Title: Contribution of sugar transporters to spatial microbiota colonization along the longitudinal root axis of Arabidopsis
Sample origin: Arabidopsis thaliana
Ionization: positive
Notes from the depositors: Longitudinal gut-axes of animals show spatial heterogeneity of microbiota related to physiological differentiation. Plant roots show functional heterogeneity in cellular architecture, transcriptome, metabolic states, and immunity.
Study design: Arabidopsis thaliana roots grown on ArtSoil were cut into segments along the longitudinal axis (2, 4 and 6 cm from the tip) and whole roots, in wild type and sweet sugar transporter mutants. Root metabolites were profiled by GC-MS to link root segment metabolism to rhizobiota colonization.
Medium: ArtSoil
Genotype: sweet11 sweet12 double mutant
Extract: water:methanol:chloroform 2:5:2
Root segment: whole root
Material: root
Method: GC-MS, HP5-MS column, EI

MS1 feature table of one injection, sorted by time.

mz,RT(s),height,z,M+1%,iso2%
144.1,523,5.3e3,-,-,-
286.0,523,3.7e3,-,-,-
130.1,523,1.7e4,-,-,-
146.1,523,1.5e4,-,-,-
85.1,524,1.6e4,-,-,-
99.1,524,5.1e3,-,-,-
71.1,524,1.9e4,-,-,-
113.1,524,4.4e3,-,-,-
129.1,524,3.8e3,-,-,-
101.0,524,3.7e3,-,-,-
173.0,524,7.2e3,1,14,-
181.0,526,1.7e4,1,11,-
155.0,526,1.3e4,1,10,-
163.0,526,5.4e3,1,14,-
136.9,526,4.5e3,1,11,25
164.9,526,2.6e3,-,-,-
171.0,526,3.5e3,-,-,-
265.0,527,2.5e3,1,27,-
211.1,527,6.7e3,1,22,12
83.0,527,3.5e3,-,-,-
112.1,527,2.8e3,-,-,-
71.1,527,1.8e4,-,-,-
70.1,527,5.7e3,-,-,-
68.0,527,3.6e3,-,-,-
224.1,528,4.3e3,-,-,-
113.1,528,4.2e3,-,-,-
183.0,528,1.5e4,-,-,-
341.0,528,5.5e3,1,31,22
231.0,529,4.8e3,1,25,11
106.0,530,9.1e3,-,-,-
136.0,530,1.5e4,1,17,4
80.5,532,4.8e3,-,-,-
221.1,532,4.2e3,1,21,-
204.0,532,3.6e3,-,-,-
129.0,532,3.4e3,-,-,-
146.1,532,2.2e4,-,-,-
131.0,532,1.7e4,-,-,-
132.0,532,1.4e4,-,-,-
220.1,532,1.2e4,-,-,-
133.0,532,8.2e3,-,-,-
100.0,532,7.6e3,-,-,-
232.1,532,6.1e3,-,-,-
248.1,532,4.6e3,1,29,13
101.0,532,4.5e3,-,-,-
114.0,532,4.3e3,-,-,-
87.0,532,4.1e3,-,-,-
116.1,532,3.3e3,-,-,-
260.1,532,2.5e3,1,17,15
211.0,532,2.5e3,-,-,-
86.0,532,2.7e3,-,-,-
85.1,533,1.4e4,-,-,-
99.1,533,4.4e3,-,-,-
155.1,533,3.1e3,-,-,-
102.1,534,2.0e4,-,-,-
115.0,534,5.9e3,-,-,-
216.0,534,3.3e3,-,-,-
341.0,536,4.4e3,1,34,25
160.1,536,2.9e3,-,-,-
84.1,536,7.2e3,-,-,-
99.1,536,4.6e3,-,-,-
141.1,536,3.6e3,-,-,-
156.1,536,3.0e3,-,-,-
85.1,536,1.5e4,-,-,-
71.1,536,1.4e4,-,-,-
155.1,536,3.4e3,-,-,-
117.0,540,8.3e3,-,-,-
162.0,540,3.3e3,-,-,-
112.0,541,5.0e3,-,-,-
256.0,541,4.0e3,1,14,9
132.0,541,2.9e3,-,-,-
217.0,541,3.1e3,-,-,-
86.0,541,1.9e4,-,-,-
100.0,541,1.1e4,-,-,-
177.0,541,3.6e3,1,20,-
101.0,541,3.0e3,-,-,-
87.0,541,2.8e3,-,-,-
276.1,542,1.3e4,1,28,13
246.1,542,3.5e3,-,-,-
133.0,542,1.2e4,-,-,-
172.0,542,1.3e4,-,-,-
129.0,542,8.6e3,-,-,-
173.0,542,7.5e3,-,-,-
116.0,542,5.0e3,-,-,-
218.0,542,3.9e3,1,25,11
183.0,543,4.9e3,-,-,-
156.1,543,2.7e3,-,-,-
99.0,545,2.5e3,-,-,-
325.0,546,1.1e4,1,34,28
116.0,547,3.0e3,-,-,-
112.1,548,2.7e3,-,-,-
113.1,548,9.8e3,1,16,-
84.1,548,8.0e3,-,-,-
70.1,548,7.8e3,-,-,-
83.0,548,4.3e3,-,-,-
169.1,548,3.9e3,-,-,-
111.1,548,2.6e3,-,-,-
131.1,549,1.4e4,-,-,-
99.1,549,7.8e3,-,-,-
155.1,549,5.6e3,1,17,-
254.1,549,3.8e3,1,25,14
